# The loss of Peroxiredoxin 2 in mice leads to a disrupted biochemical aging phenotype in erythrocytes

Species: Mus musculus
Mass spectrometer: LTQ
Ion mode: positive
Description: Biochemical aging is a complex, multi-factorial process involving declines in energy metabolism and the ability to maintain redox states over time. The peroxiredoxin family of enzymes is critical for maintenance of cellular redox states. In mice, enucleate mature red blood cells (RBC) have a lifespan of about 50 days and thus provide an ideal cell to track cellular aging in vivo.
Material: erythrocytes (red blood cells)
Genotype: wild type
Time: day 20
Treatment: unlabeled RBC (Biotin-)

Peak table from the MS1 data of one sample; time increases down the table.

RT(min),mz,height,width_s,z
1.86,368.2,2.5e4,2,-
1.86,308.1,2.1e4,2,-
1.86,258.1,2.0e4,2,-
1.86,318.0,1.8e4,2,-
1.86,344.1,1.2e4,2,-
1.86,446.5,1.1e4,2,-
1.86,336.2,1.1e4,3,-
1.87,330.0,2.1e4,2,-
1.88,367.2,2.0e4,2,-
1.88,419.2,1.7e4,4,-
1.88,259.4,1.3e4,4,-
1.88,328.9,1.0e4,3,-
1.89,225.1,2.9e4,3,-
1.90,410.7,1.8e4,2,-
1.90,392.1,1.5e4,2,-
1.90,217.1,5.7e4,21,-
1.90,380.1,3.7e4,2,-
1.90,564.2,1.0e4,2,1
1.91,161.0,2.2e4,21,-
1.91,179.1,2.1e4,22,-
1.93,411.6,2.9e4,3,-
1.93,475.1,1.1e4,2,-
1.93,329.9,1.6e4,7,-
1.93,410.2,1.2e4,4,-
1.96,436.1,5.7e4,3,1
1.96,121.1,5.5e4,20,-
1.96,411.1,1.9e4,3,-
1.98,245.1,2.7e4,2,-
1.98,240.1,1.9e4,3,-
1.99,209.1,3.1e4,7,-
2.00,286.1,1.1e4,2,-
2.01,422.1,1.1e4,3,1
2.02,316.2,3.2e4,1,1
2.03,276.2,2.6e4,2,1
2.03,189.1,1.8e4,21,-
2.03,354.2,1.0e4,5,-
2.04,411.4,3.0e4,6,1
2.04,527.1,1.4e4,2,-
2.04,237.2,1.2e4,14,-
2.04,242.2,3.3e4,2,-
